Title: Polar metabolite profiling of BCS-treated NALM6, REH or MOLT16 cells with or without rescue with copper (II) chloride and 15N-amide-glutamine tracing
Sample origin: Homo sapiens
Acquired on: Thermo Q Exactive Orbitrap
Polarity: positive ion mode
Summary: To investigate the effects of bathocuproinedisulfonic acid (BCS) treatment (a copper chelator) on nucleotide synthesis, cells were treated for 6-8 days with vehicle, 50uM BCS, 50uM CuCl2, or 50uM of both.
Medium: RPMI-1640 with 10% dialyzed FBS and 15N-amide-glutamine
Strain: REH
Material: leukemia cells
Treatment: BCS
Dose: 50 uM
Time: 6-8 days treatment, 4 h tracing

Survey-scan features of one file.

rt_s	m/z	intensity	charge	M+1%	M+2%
575	104.107	5.9e6	-	-	-
575	130.046	1.4e6	-	-	-
576	148.061	3.7e8	1	6	1
576	102.055	1.6e7	1	5	-
576	154.074	6.4e6	-	-	-
576	149.058	3.2e6	1	8	-
576	131.034	1.5e6	-	-	-
576	136.064	1.4e6	-	-	-
576	76.039	1.1e6	-	-	-
578	206.055	2.3e6	-	-	-
578	184.064	1.9e6	-	-	-
578	130.055	1.3e6	-	-	-
579	106.050	3.4e6	-	-	-
580	184.073	2.8e8	1	6	1
580	367.137	5.1e6	1	11	-
580	262.050	4.8e6	-	-	-
580	216.063	3.3e6	1	6	-
580	125.000	1.8e6	-	-	-
580	185.071	1.0e6	-	-	-
582	162.076	2.0e7	1	7	-
582	144.066	2.3e6	1	8	-
583	399.143	7.2e6	1	14	37
583	180.087	7.2e6	1	6	-
583	74.096	1.3e6	-	-	-
586	148.073	1.3e7	-	-	-
588	220.081	2.4e6	1	8	-
588	688.130	2.2e6	1	27	12
589	263.086	7.2e6	1	11	2
589	139.055	1.6e6	-	-	-
591	134.045	9.9e5	-	-	-
592	527.052	2.6e6	1	23	10
594	508.072	9.9e6	1	16	8
595	505.070	1.5e8	1	21	9
595	306.074	2.9e6	1	12	-
596	173.021	2.6e7	1	4	1
596	98.984	6.7e6	-	-	-
596	345.033	2.3e6	-	-	-
596	140.011	2.2e6	-	-	-
596	261.071	1.7e6	1	9	-
596	419.081	1.5e6	1	17	-
596	287.086	9.7e5	1	18	-
598	321.091	6.5e6	1	7	3
598	329.060	2.2e6	-	-	-
598	322.088	1.5e6	1	13	-
599	195.003	2.1e6	-	-	-
599	649.092	1.6e6	1	29	9
601	477.080	2.1e7	1	20	3
601	196.061	1.4e6	1	12	-
602	459.070	4.5e6	1	21	3
602	275.087	2.0e6	-	-	-
604	250.091	9.0e6	1	10	-
607	245.112	1.4e6	1	14	-
608	316.054	3.8e6	1	10	-
608	428.035	2.3e6	1	10	39
610	298.057	1.7e6	-	-	-
611	166.071	3.3e8	1	6	1
611	320.107	3.7e6	1	13	4
612	148.073	1.1e7	-	-	-
612	609.086	1.4e6	-	-	-
614	131.047	2.2e6	-	-	-
614	166.078	2.1e6	-	-	-
614	415.079	9.6e5	-	-	-
615	120.066	7.1e6	1	4	-
615	166.065	2.1e6	-	-	-
615	167.068	1.4e6	-	-	-
615	320.060	1.3e6	-	-	-
615	610.079	1.1e6	-	-	-
617	230.065	1.8e6	1	11	-
618	293.097	8.1e6	1	11	-
618	294.081	1.4e6	1	14	-
618	131.034	9.6e5	-	-	-
618	319.076	9.6e5	-	-	-
621	210.061	1.7e7	1	6	2
621	192.051	1.4e7	1	7	1
621	191.067	6.0e6	1	8	-
621	174.040	3.9e6	1	7	-
621	224.076	1.4e6	-	-	-
621	228.071	9.9e5	-	-	-
621	276.070	9.7e5	-	-	-
623	233.026	7.0e6	1	7	-
623	329.060	2.8e6	1	14	-
623	350.070	2.3e6	1	15	-
623	208.045	1.7e6	-	-	-
623	349.053	1.5e6	-	-	-
623	137.046	9.6e5	-	-	-
624	258.109	5.6e6	-	-	-
624	351.047	4.1e6	1	10	-
624	131.047	3.8e6	-	-	-
624	84.044	3.4e6	-	-	-
624	139.040	2.8e6	1	5	-
624	231.097	2.7e6	1	11	-
624	185.092	2.1e6	-	-	-
624	132.066	2.0e6	-	-	-
624	257.076	2.0e6	1	13	-
624	203.067	1.9e6	-	-	-
624	247.092	1.9e6	-	-	-
624	300.070	1.9e6	1	10	-
624	249.108	1.6e6	-	-	-
624	322.075	1.4e6	1	14	-
624	133.061	1.4e6	-	-	-
624	164.056	1.2e6	-	-	-
624	213.048	1.1e6	-	-	-
624	390.063	9.7e5	-	-	-
624	332.060	9.6e5	-	-	-
624	428.082	9.5e5	-	-	-
627	291.081	2.7e6	1	12	-
627	234.108	2.0e6	1	12	-
628	204.050	6.0e6	1	8	-
628	236.102	4.8e6	1	9	-
628	288.070	2.0e6	1	14	-
628	409.110	1.3e6	1	14	81
628	296.096	1.3e6	-	-	-
630	226.056	1.6e6	-	-	-
631	231.011	9.5e6	1	7	-
631	316.067	6.9e6	1	10	-
631	315.071	2.9e6	-	-	-
631	337.086	1.7e6	1	12	-
633	314.107	2.3e6	1	10	-
633	74.097	1.5e6	-	-	-
633	244.044	1.1e6	-	-	-
637	486.090	4.2e6	1	19	4
639	386.095	2.4e6	1	8	63
640	335.072	1.1e6	1	10	-
643	223.075	2.6e6	-	-	-
649	347.071	4.6e6	1	13	3
651	369.052	2.1e6	1	13	-
654	273.036	1.7e6	1	9	-
654	489.085	1.2e6	1	19	-
655	104.107	1.2e6	-	-	-
657	130.050	5.6e6	-	-	-
658	391.097	1.6e6	1	15	9
661	340.086	7.1e6	1	12	3
664	210.061	1.5e7	1	6	1
665	406.005	1.3e6	1	11	-
667	231.011	4.8e6	1	7	-
667	226.056	4.1e6	1	7	-
667	136.062	1.2e6	-	-	-
667	303.046	1.2e6	1	9	-
667	585.085	1.0e6	1	22	-
668	508.003	9.7e6	1	12	39
668	529.972	3.0e6	1	25	49
668	737.991	2.1e6	1	33	50
668	291.129	1.6e6	1	11	-
670	365.081	1.2e7	1	14	3
670	570.997	1.7e6	1	29	49
670	334.089	1.0e6	1	15	-
671	136.062	1.3e6	1	5	35
673	176.038	2.4e6	-	-	-
673	310.057	1.2e6	1	9	-
683	362.118	7.7e6	1	13	26
683	247.055	2.1e6	1	9	-
686	277.102	1.6e6	1	11	-
686	375.113	1.5e6	1	15	21
687	472.074	3.7e6	1	15	-
690	305.097	2.9e6	1	11	-
690	327.078	1.9e6	1	10	-
695	230.027	1.4e6	-	-	-
698	229.045	1.0e6	1	9	-
704	236.124	1.2e6	1	8	-
704	377.081	1.1e6	1	17	6
705	225.072	3.4e6	1	7	-
705	208.045	2.2e6	-	-	-
707	364.097	9.1e6	1	13	-
708	190.035	3.6e6	1	7	-
710	347.071	2.6e6	1	11	3
711	247.055	2.5e6	1	9	-
713	307.076	2.6e6	1	12	-
714	253.103	1.5e6	-	-	-
716	366.065	4.2e6	1	13	3
716	123.041	1.0e6	1	14	17
720	322.075	2.7e6	1	12	2
722	180.087	8.9e6	1	7	-
722	162.076	6.7e6	1	7	-
732	364.097	2.2e6	1	13	-
732	485.972	2.0e6	1	12	-
732	503.000	1.5e6	1	12	4
741	322.991	4.9e6	1	7	3
741	341.002	2.4e6	1	7	3
744	363.066	2.0e6	1	14	3
762	166.071	2.3e6	-	-	-
770	171.149	2.1e6	-	-	-
770	133.097	1.5e6	-	-	-
774	133.097	1.6e6	1	5	-
793	408.112	2.0e6	1	17	4
794	363.055	2.4e6	1	14	3
794	385.036	1.7e6	1	16	3
794	380.081	9.7e5	1	15	-
797	171.149	2.1e6	-	-	-
808	171.149	2.1e6	-	-	-
837	344.057	1.0e7	1	12	2
837	322.075	9.8e6	1	12	2
837	367.133	1.6e6	1	15	4
837	360.031	1.5e6	1	13	7
837	665.127	1.2e6	1	26	7
840	147.113	1.8e6	-	-	-
845	155.127	5.1e6	-	-	-
845	137.104	2.6e6	-	-	-
845	130.086	2.0e6	1	6	-
845	147.113	1.9e6	1	6	-
872	171.149	2.5e6	-	-	-
877	175.119	7.6e7	1	7	-
878	176.117	1.1e6	1	5	-
878	197.101	9.8e5	1	8	-
880	74.097	1.4e6	-	-	-
883	185.127	2.2e7	-	-	-
883	118.086	1.2e6	-	-	-
883	184.124	1.0e6	-	-	-
890	74.097	1.5e6	-	-	-
899	101.071	9.4e5	-	-	-
1030	176.103	4.5e6	1	6	-
1037	118.086	1.2e6	-	-	-
1048	163.072	1.6e6	1	5	-
1079	165.087	9.4e6	1	6	1
1089	128.954	1.9e6	-	-	-
1122	118.086	1.1e6	-	-	-
1129	168.946	1.0e7	-	-	-
1129	146.165	1.8e6	1	7	-
1131	149.023	1.1e6	-	-	-
1140	130.958	2.9e6	-	-	-
1140	128.948	2.8e6	-	-	-
1140	274.934	1.7e6	-	-	-
1140	128.947	1.3e6	-	-	-
1140	158.165	1.2e6	-	-	-
1141	212.936	3.1e6	-	-	-
1143	296.917	1.1e7	1	4	-
1143	354.894	1.7e6	-	-	-
1143	539.848	1.1e6	-	-	-
1143	74.096	1.1e6	-	-	-
1144	486.864	9.4e6	1	7	4
1144	464.882	8.3e6	1	7	-
1144	614.807	5.8e6	-	-	-
1144	968.771	3.0e6	-	-	-
1144	420.866	2.6e6	-	-	-
1144	358.891	2.2e6	-	-	-
1144	643.835	2.0e6	-	-	-
1144	727.817	2.0e6	1	13	-
1144	928.757	1.9e6	-	-	-
1144	778.824	1.7e6	-	-	-
1144	358.917	1.5e6	-	-	-
1144	742.754	1.5e6	-	-	-
1144	581.837	1.3e6	-	-	-
1144	780.797	1.3e6	-	-	-
1144	707.807	1.2e6	-	-	-
1144	605.791	9.6e5	-	-	-
1145	128.954	4.6e8	-	-	-
1145	234.917	1.4e8	1	3	1
1145	274.909	1.3e8	1	3	2
1145	380.873	4.7e7	1	4	2
1145	446.845	3.5e7	1	6	3
1145	486.838	1.7e7	-	-	-
1145	552.812	1.5e7	1	6	3
1145	508.846	8.3e6	-	-	-
1145	716.826	6.9e6	-	-	-
1145	526.884	6.1e6	1	8	-
1145	738.809	4.5e6	-	-	-
1145	314.902	4.2e6	-	-	-
1145	720.771	3.1e6	-	-	-
1145	610.861	2.4e6	-	-	-
1145	696.816	1.9e6	-	-	-
1145	769.806	1.8e6	-	-	-
1145	864.779	1.6e6	-	-	-
1145	612.834	1.6e6	-	-	-
1145	844.769	1.6e6	-	-	-
1145	895.781	1.5e6	-	-	-
1145	826.737	1.4e6	-	-	-
1145	791.789	9.4e5	-	-	-
1147	340.880	7.7e7	1	4	2
1147	168.946	5.3e7	-	-	-
1147	402.881	1.6e7	1	4	4
1147	570.845	9.5e6	1	8	5
1147	208.939	8.3e6	-	-	-
1147	592.828	7.2e6	1	7	-
1147	676.805	6.4e6	1	10	5
1147	530.829	6.4e6	1	7	-
1147	592.802	5.4e6	1	6	10
1147	698.788	5.3e6	1	9	6
1147	658.772	5.1e6	1	9	6
1147	822.791	4.0e6	1	14	-
1147	884.789	3.4e6	1	17	-
1147	130.958	3.2e6	-	-	-
1147	760.787	2.6e6	1	13	-
1147	990.755	2.2e6	1	16	-
1147	804.754	2.0e6	1	19	-
1147	811.799	1.8e6	1	14	-
1147	623.825	1.5e6	-	-	-
1147	842.796	1.2e6	-	-	-
1147	499.828	9.8e5	-	-	-
1147	519.839	9.7e5	-	-	-
1148	318.899	2.1e7	1	4	2
1148	424.863	1.5e7	1	6	3
1148	654.827	8.0e6	1	13	-
1148	636.790	5.4e6	1	9	6
1148	800.808	4.4e6	-	-	-
1148	694.843	3.2e6	1	11	8
1148	685.824	2.3e6	-	-	-
1148	764.732	2.3e6	-	-	-
1148	698.761	1.6e6	-	-	-
1148	674.832	1.4e6	-	-	-
1148	853.788	1.4e6	1	32	-
1148	665.819	1.3e6	-	-	-
1148	833.782	9.5e5	-	-	-
1148	541.820	9.5e5	-	-	-
1150	632.844	7.4e6	1	11	-
1150	548.867	6.2e6	-	-	-
1150	129.957	5.5e6	-	-	-
1150	252.928	4.7e6	1	3	-
1150	906.773	3.7e6	-	-	-
1150	782.770	2.7e6	-	-	-
1150	758.814	1.5e6	-	-	-
1150	601.847	1.4e6	-	-	-
1150	749.795	1.2e6	-	-	-
1150	234.930	1.0e6	-	-	-
1150	937.775	9.8e5	-	-	-
1150	128.915	9.7e5	-	-	-
1151	380.898	5.7e6	-	-	-
1151	128.958	3.3e6	-	-	-
1151	550.840	1.0e6	-	-	-
1156	128.949	2.9e6	-	-	-
1157	128.960	2.7e6	-	-	-
1181	160.902	2.1e6	-	-	-
1181	356.855	1.1e6	1	3	6
1182	250.891	2.5e6	1	3	7
1182	290.883	1.9e6	1	2	7
1184	184.920	1.4e6	-	-	-
1185	144.928	1.5e7	1	1	7
1185	162.900	1.6e6	-	-	-
1185	176.876	1.5e6	-	-	-
1187	306.857	1.3e6	-	-	-
1188	266.865	2.0e6	1	2	15
1190	78.956	2.2e6	-	-	-
1190	200.894	1.2e6	-	-	-
1190	322.831	9.7e5	-	-	-
1193	160.902	1.8e7	1	1	15
1193	282.839	2.1e6	1	3	19
1196	94.930	5.1e6	-	-	-
1196	216.868	1.1e6	-	-	-
1199	176.876	1.3e7	1	1	22
